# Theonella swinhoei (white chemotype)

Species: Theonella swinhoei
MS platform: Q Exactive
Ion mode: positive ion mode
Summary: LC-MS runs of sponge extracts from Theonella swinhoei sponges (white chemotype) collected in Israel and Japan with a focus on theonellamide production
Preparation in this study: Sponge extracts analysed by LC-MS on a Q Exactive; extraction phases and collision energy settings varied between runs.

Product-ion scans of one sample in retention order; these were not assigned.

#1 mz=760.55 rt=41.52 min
mz,intensity
227.2004,100
233.1746,30
329.1766,17
228.2035,14
308.1422,13
310.1585,12
359.0274,9
299.0615,8
291.2158,8
231.0632,7
311.1647,7
355.0677,6
371.2193,6
240.0793,6
353.1282,6
347.1876,6
234.1781,5
309.2264,5
294.1266,5
679.4601,5
505.3319,4
342.9901,4
370.3293,4
285.0088,4
307.2631,4

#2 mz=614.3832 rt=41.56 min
mz,intensity
105.0339,100
319.0110,45
149.0233,38
344.9902,34
342.9904,26
341.9924,24
263.0573,23
307.0995,20
321.0067,19
317.0106,17
326.9793,16
324.9789,16
235.0267,15
337.0211,15
257.0104,15
316.0132,14
196.9742,14
346.9856,14
249.0416,13
306.1013,12
351.0897,11
301.0001,10
238.9630,10
291.0894,10
267.0544,9
323.9828,9
437.1043,9
289.0887,8
457.1161,8
247.0268,8
350.0928,8
265.0351,8
106.0371,8
320.0131,8
214.9849,7
203.9991,7

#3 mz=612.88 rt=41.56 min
mz,intensity
319.0109,100
341.9928,91
344.9898,89
149.0233,69
342.9910,63
263.0575,54
316.0136,50
307.0992,46
306.1022,44
326.9794,38
317.0115,36
324.9796,35
457.1149,34
350.0912,33
323.9822,33
235.0261,32
437.1044,32
249.0423,31
291.0888,30
193.9771,29
196.9743,29
337.0222,29
301.0001,28
351.0901,27
257.0103,27
324.1128,27
247.0260,22
289.0899,22
334.0254,20
436.1088,19
238.9642,18
265.0339,17
267.0536,17
569.2419,16
211.9868,16
281.0678,14

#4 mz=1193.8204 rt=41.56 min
mz,intensity
149.0234,100
413.2659,83
301.1407,39
150.0267,33
414.2693,22
167.0339,11
189.0158,11
171.0052,8
151.0282,8
302.1440,7

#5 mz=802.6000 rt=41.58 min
mz,intensity
413.2658,100
301.1406,31
414.2693,25
167.0338,13
189.0156,6
353.1274,5
168.0372,4
302.1441,4

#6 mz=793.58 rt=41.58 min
mz,intensity
255.2316,100
227.2004,18
329.0500,10
233.1745,9
441.1755,9
467.1551,9
311.0396,8
355.0298,7
384.3470,6
449.2746,4

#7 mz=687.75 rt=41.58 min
mz,intensity
298.3101,100
233.1747,21
299.3130,18
255.2317,14
227.2004,11
359.0267,9
355.0672,8
222.0185,8
285.0091,8
299.0613,7
307.2619,6
299.1767,5
360.0279,5
356.0693,5
221.0344,4
291.2159,4
362.1399,4
668.4943,4

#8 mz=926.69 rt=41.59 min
mz,intensity
149.0234,100
537.3094,67
221.9609,46
239.9714,42
429.2331,40
175.1330,32
430.2366,30
195.0838,20
431.2344,20
266.9583,19
294.9136,18
538.3134,17
157.1223,16
299.0617,15
283.9608,14
233.1744,13
404.2064,9
150.0267,9
181.9658,8
211.9760,8
266.1205,8
292.9131,7
265.9510,7
403.2026,7
359.0289,7
238.9631,6
391.1575,6
432.2375,6
133.0861,6
222.9646,6
389.1621,6
291.9127,6
196.0872,5
288.0794,5
535.2711,5
293.9134,5

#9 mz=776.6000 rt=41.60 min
mz,intensity
167.0339,100
329.1771,97
774.5418,87
211.9765,63
489.8214,53
477.1936,51
193.9660,47
175.1331,43
347.1875,36
342.9897,35
306.0903,35
323.0932,33
324.1004,32
445.8309,28
307.0988,28
351.0888,26
437.1042,25
490.8268,24
233.1745,24
311.1661,22
317.0107,21
242.0030,21
418.2162,19
288.0797,19
330.1805,18
285.9916,17
383.8316,16
324.9799,16
419.2228,15
338.1316,14
289.0874,14
461.8266,14
427.8211,14
523.2488,13
478.1972,13
463.2131,12

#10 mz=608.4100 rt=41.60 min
mz,intensity
311.2942,100
229.0087,97
227.0130,40
359.0138,26
149.0234,21
357.0183,14
353.1269,14
230.0119,9
227.2007,8
183.0229,7
354.1296,7
175.1330,7
171.1380,6
335.1158,6
360.0165,5
241.0014,5
201.0339,4
133.0859,4
228.0162,4
222.9914,4

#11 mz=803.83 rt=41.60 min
mz,intensity
413.2659,100
301.1407,32
414.2691,31
302.1442,6
189.0157,6
171.0051,4

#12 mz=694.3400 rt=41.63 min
mz,intensity
372.8937,100
383.8853,68
149.0234,58
382.8779,56
356.8984,40
328.9039,39
355.8906,30
252.8724,25
373.8976,21
502.8992,21
254.8884,20
236.8777,18
256.9450,17
337.0022,17
354.8795,17
310.8929,16
384.8896,16
468.0155,16
265.9505,16
485.0200,14
175.1331,14
339.0188,12
370.8981,10
495.0030,10
338.8882,10
329.9077,9
318.9922,9
469.0217,9
381.8907,8
503.9026,8
357.9020,7
441.0306,7
226.8932,7
233.1745,7
157.1226,7
380.8828,6

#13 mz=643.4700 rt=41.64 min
mz,intensity
211.9765,100
193.9661,87
324.1005,34
306.0903,30
323.0934,29
242.0023,28
288.0800,22
338.1321,22
285.9918,21
269.9967,21
165.9713,17
226.0075,14
262.1013,12
212.9803,12
193.9918,11
246.0332,10
194.9691,10
290.0958,9
244.0179,9
288.0082,9
255.9657,9
307.0965,9
149.0232,9
278.0959,8
418.2148,8
232.0181,8
180.0567,8
308.1067,8
238.9634,7
305.0810,7
382.1227,7
271.0023,6
181.9658,6
289.0851,6
304.0022,6
325.1050,6

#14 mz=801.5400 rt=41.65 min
mz,intensity
167.0339,100
413.2657,86
301.1407,19
168.0374,19
353.1253,11
335.1158,8

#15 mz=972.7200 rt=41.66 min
mz,intensity
211.9764,100
329.1768,99
324.1009,74
477.1928,62
306.0905,58
323.0931,56
242.0021,47
285.9916,41
418.2164,40
351.0889,36
342.9894,33
233.1745,32
347.1872,32
437.1034,31
288.0079,30
307.0974,29
419.2222,27
288.0797,27
463.2131,26
338.1320,25
305.0818,25
311.1660,23
317.0110,23
269.9965,23
262.1009,22
382.1223,21
679.3634,21
489.8207,21
970.6622,21
330.1808,20
319.0107,20
382.2406,20
478.1955,19
289.0877,19
589.3170,19
212.9815,18

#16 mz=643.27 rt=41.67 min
mz,intensity
211.9767,100
193.9662,82
324.1006,33
323.0935,30
306.0906,28
242.0023,27
269.9970,22
338.1325,21
288.0800,19
285.9919,19
165.9712,18
226.0080,14
262.1013,13
212.9802,11
255.9622,10
288.0081,10
305.0830,10
290.0955,10
194.9690,9
149.0234,9
244.0180,9
307.0959,9
418.2164,9
232.0182,9
278.0960,9
382.1215,9
246.0333,8
193.9917,7
325.1052,7
271.0023,7
339.1349,7
180.0570,7
308.1061,7
181.9663,6
366.1248,6
238.9638,6

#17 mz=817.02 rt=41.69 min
mz,intensity
211.9766,100
193.9661,91
242.0023,51
323.0936,48
306.0905,47
324.1008,44
338.1323,36
285.9918,35
269.9968,29
418.2164,28
288.0799,25
226.0077,23
305.0821,22
262.1011,21
288.0078,20
382.1222,16
307.0959,15
244.0181,14
351.0886,13
304.0025,13
278.0959,13
366.1275,13
212.9805,12
319.0110,12
398.1177,11
271.0031,10
463.2132,10
325.1046,10
246.0339,10
194.9700,10
344.9904,9
290.0956,9
243.0057,9
419.2205,8
286.9958,8
180.0569,8

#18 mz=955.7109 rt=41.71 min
mz,intensity
149.0234,100
175.1329,39
153.0407,28
338.8861,22
353.1268,20
157.1223,20
311.9011,16
227.0130,16
233.1747,16
337.8818,14
288.0806,14
425.8269,14
481.8178,14
357.0179,13
235.9767,12
165.9712,12
211.9766,11
359.0287,11
335.1159,11
312.9026,11
267.9122,10
339.8906,10
355.8921,10
150.0269,9
167.0339,9
246.0337,9
356.8957,8
795.5428,8
443.8403,7
209.8909,7
299.9018,7
225.8859,7
253.9869,7
911.6260,6
563.3889,6
853.5800,6

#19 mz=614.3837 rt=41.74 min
mz,intensity
105.0339,100
319.0109,46
149.0233,43
344.9902,38
341.9927,35
263.0575,27
342.9910,24
326.9801,19
316.0145,17
196.9742,17
235.0267,17
321.0065,16
346.9855,16
307.1013,16
306.1018,16
317.0121,16
337.0208,15
257.0102,14
249.0418,14
324.9801,13
193.9772,13
324.1125,13
350.0924,12
301.0013,11
291.0893,10
323.9827,10
334.0233,9
238.9637,9
289.0893,9
320.0133,9
106.0373,9
351.0912,9
214.9850,8
203.9996,8
247.0257,8
267.0518,8

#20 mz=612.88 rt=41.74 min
mz,intensity
341.9926,100
319.0108,91
344.9900,78
149.0232,74
342.9906,56
316.0135,52
263.0576,50
306.1018,47
350.0916,47
317.0121,40
307.1001,39
326.9795,35
311.2942,35
323.9827,32
291.0895,31
324.9800,31
351.0896,31
324.1118,30
193.9775,29
457.1150,28
249.0418,28
436.1066,28
337.0219,27
257.0106,27
196.9742,26
334.0237,26
301.0005,26
235.0259,23
437.1054,23
289.0883,20
267.0534,19
265.0347,18
211.9876,17
368.1025,17
238.9641,16
446.2223,16

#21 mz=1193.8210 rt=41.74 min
mz,intensity
149.0233,100
413.2658,96
301.1407,45
150.0266,30
414.2690,24
189.0158,13
171.0051,10
167.0338,10
302.1439,7
151.0282,7

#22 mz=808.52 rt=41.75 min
mz,intensity
341.9928,100
316.0136,63
306.1020,45
342.9920,42
350.0919,40
436.1075,37
319.0109,37
344.9901,32
323.9822,31
437.1063,28
317.0125,27
324.1123,27
414.2692,25
307.1006,25
334.0241,24
193.9772,24
415.2725,21
324.9810,20
351.0905,20
446.2221,20
263.0576,19
457.1155,19
368.1025,19
454.1181,18
678.3688,17
522.2535,17
462.2173,16
211.9878,15
291.0888,13
413.2651,13
385.9828,13
569.2408,13
523.2531,13
326.9795,12
249.0418,11
289.0889,11

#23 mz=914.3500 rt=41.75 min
mz,intensity
227.2004,100
481.8168,90
425.8268,68
288.0804,68
221.9612,65
233.1747,60
239.9715,45
523.3885,44
211.9765,43
213.1848,41
912.6328,40
911.6260,40
246.0335,36
359.0276,36
266.9582,34
482.8156,33
298.0125,30
443.8376,30
235.9771,28
434.8499,28
407.8159,27
477.3841,27
240.9579,27
426.8259,26
236.0125,26
232.0182,25
355.0697,24
208.0183,23
238.9651,22
416.9690,21
212.9835,20
795.5433,20
737.5059,20
291.2176,19
193.9658,18
252.0085,18

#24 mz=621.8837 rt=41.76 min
mz,intensity
211.9766,100
193.9661,74
242.0023,36
323.0937,33
338.1329,28
324.1000,21
269.9972,20
226.0078,19
306.0902,19
285.9917,19
244.0182,15
288.0798,14
165.9712,13
212.9803,13
262.1010,12
288.0082,11
278.0960,10
305.0838,10
194.9700,10
307.0979,9
105.0338,9
351.0891,9
180.0567,8
339.1360,8
366.1281,8
238.9634,7
168.0569,7
243.0051,7
154.0779,7
271.0023,7
260.0125,6
149.0234,6
304.0021,6
290.0960,6
246.0341,6
181.9662,6

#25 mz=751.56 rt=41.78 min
mz,intensity
227.2004,100
199.1692,90
228.2039,16
200.1726,12

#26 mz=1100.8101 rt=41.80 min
mz,intensity
175.1329,100
157.1222,50
233.1746,43
472.2314,24
434.8394,19
372.8925,19
167.0337,17
359.0259,16
266.9581,16
470.2158,14
413.2631,14
159.1380,13
445.0958,8
458.9104,8
259.1685,7
211.9770,7
391.2846,7
389.0321,6
328.9028,6
255.9321,6
173.1319,6
173.1176,6
299.0606,6
475.9069,6
356.8986,6
176.1361,6
321.0821,6
430.9160,5
173.0599,5
291.2156,5
162.1037,5
644.7205,5
443.0788,4
219.1002,4
954.3019,4
360.0271,4

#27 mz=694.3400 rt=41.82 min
mz,intensity
372.8936,100
383.8852,68
382.8780,62
149.0234,58
356.8982,43
328.9037,39
355.8904,27
502.8994,24
252.8723,22
373.8975,20
265.9503,18
337.0022,18
354.8800,17
254.8887,17
175.1329,17
256.9454,16
236.8779,16
485.0204,16
310.8929,15
384.8897,15
468.0161,13
338.8876,11
370.8984,10
469.0214,9
329.9079,8
495.0024,8
318.9922,8
339.0194,8
441.0280,8
233.1748,7
357.9015,7
157.1224,7
503.9020,7
311.2946,6
304.2839,6
381.8899,6

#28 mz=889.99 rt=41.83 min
mz,intensity
372.8936,100
499.3892,85
382.8779,69
383.8849,64
356.8982,39
328.9037,32
500.3923,32
502.8991,29
485.0191,29
355.8902,26
256.9452,25
354.8810,20
373.8971,19
252.8723,18
236.8777,17
468.0163,17
384.8894,16
495.0031,16
265.9503,16
254.8885,15
310.8931,15
337.0017,14
469.0226,13
338.8882,11
339.0186,10
486.0227,10
370.8982,9
441.0292,9
467.0084,8
503.9029,8
318.9914,7
364.9973,7
381.8901,7
496.0083,7
329.9080,6
411.3615,6

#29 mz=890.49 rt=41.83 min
mz,intensity
372.8936,100
499.3892,78
383.8849,70
382.8780,68
356.8981,41
500.3922,36
328.9036,32
502.8993,29
485.0192,28
355.8903,27
256.9452,24
354.8813,22
373.8976,21
252.8723,18
236.8776,18
495.0037,17
468.0158,17
265.9505,17
384.8887,17
254.8884,15
310.8930,15
469.0223,13
337.0018,13
338.8881,12
339.0185,10
486.0222,9
370.8979,9
503.9031,8
318.9922,8
441.0287,8
329.9080,7
357.9009,7
467.0078,7
501.3953,7
364.9975,7
380.8821,7

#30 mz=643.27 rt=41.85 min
mz,intensity
211.9765,100
193.9659,91
324.1005,31
323.0935,30
306.0904,28
242.0026,25
338.1324,25
269.9966,24
288.0799,21
226.0074,17
285.9913,17
149.0232,16
288.0086,14
262.1006,14
165.9710,14
244.0181,11
246.0332,11
212.9803,11
255.9657,11
193.9915,10
305.0828,10
307.0956,9
194.9698,9
290.0950,9
418.2143,9
304.0029,9
175.1329,8
325.1035,8
180.0569,7
232.0175,7
278.0955,7
366.1275,7
339.1341,6
382.1220,6
238.9631,6
181.9658,6

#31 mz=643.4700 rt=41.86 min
mz,intensity
211.9765,100
193.9660,80
323.0937,29
324.1003,29
242.0023,26
306.0904,25
269.9970,23
338.1325,21
288.0793,20
285.9916,20
165.9711,17
149.0233,16
226.0077,13
212.9802,13
262.1010,13
290.0952,11
244.0176,10
382.1216,10
278.0958,9
288.0086,9
255.9618,8
308.1062,8
305.0814,8
246.0349,8
418.2172,8
194.9698,8
232.0183,7
307.0963,7
193.9914,7
271.0021,6
181.9658,6
175.1330,6
339.1363,6
325.1037,5
342.9894,5
304.0030,5

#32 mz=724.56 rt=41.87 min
mz,intensity
227.2005,100
199.1693,93
228.2038,17
200.1726,13

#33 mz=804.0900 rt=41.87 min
mz,intensity
413.2659,100
301.1407,31
414.2692,29
189.0159,6
302.1440,6
415.2731,4

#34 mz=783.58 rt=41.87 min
mz,intensity
393.2972,100
413.2661,45
394.3006,23
167.0339,16
414.2692,14
301.1410,13
175.1328,7
281.1719,4

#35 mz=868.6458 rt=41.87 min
mz,intensity
149.0234,100
211.9766,27
193.9661,14
175.1329,12
167.0339,11
257.0034,8
150.0267,7
157.1222,7
311.9018,6
337.8806,6
233.1744,4

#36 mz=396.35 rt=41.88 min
mz,intensity
151.0283,100
150.0267,93
149.0234,68
152.0310,41
90.0555,38
132.1020,18
169.0386,6

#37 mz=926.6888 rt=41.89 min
mz,intensity
537.3096,100
149.0233,33
538.3127,25
404.2064,11
175.1330,10
403.2028,9
221.9606,7
239.9714,6
157.1223,6
405.2100,5
299.0617,5
266.9586,4
294.9136,4
233.1742,4

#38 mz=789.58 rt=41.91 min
mz,intensity
397.3299,100
266.9583,85
221.9609,61
491.2088,61
379.0834,52
233.1745,49
383.8852,37
398.3329,36
239.9711,35
324.1013,34
336.2892,33
227.2004,28
353.1274,27
354.2994,27
337.2915,25
337.2147,24
306.0909,22
317.0095,19
242.0013,19
342.9892,19
355.3035,18
283.9608,18
492.2128,18
285.9907,17
307.2628,17
335.1176,17
483.1310,16
307.0979,16
334.0856,16
323.0937,15
285.1666,15
359.0276,14
595.2540,13
254.8882,13
315.1478,13
288.0800,13

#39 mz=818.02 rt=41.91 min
mz,intensity
211.9766,100
193.9661,93
323.0936,53
242.0023,51
324.1006,49
306.0906,47
285.9919,34
338.1322,34
418.2165,27
269.9969,27
226.0076,24
262.1011,21
288.0797,21
288.0082,21
305.0821,19
319.0109,18
244.0183,16
307.0959,15
351.0891,15
366.1277,14
344.9898,14
382.1220,14
278.0956,13
304.0028,13
212.9803,12
429.2613,12
427.2453,12
271.0028,11
175.1330,11
246.0342,11
194.9697,11
325.1048,10
290.0958,10
232.0181,10
398.1168,10
255.9814,10

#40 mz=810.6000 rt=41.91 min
mz,intensity
341.9927,100
316.0136,63
319.0108,57
255.2316,56
229.0086,55
342.9919,53
344.9901,48
306.1019,45
171.1379,42
350.0915,41
317.0122,34
436.1074,34
437.1066,32
307.1009,31
323.9817,30
324.9799,27
324.1122,27
263.0575,27
193.9775,27
351.0905,26
457.1152,26
321.0064,26
291.0886,21
334.0242,20
326.9792,20
211.9877,20
446.2220,20
346.9856,20
359.0138,19
569.2405,18
249.0424,18
289.0888,17
368.1024,16
678.3684,15
462.2166,15
196.9742,15
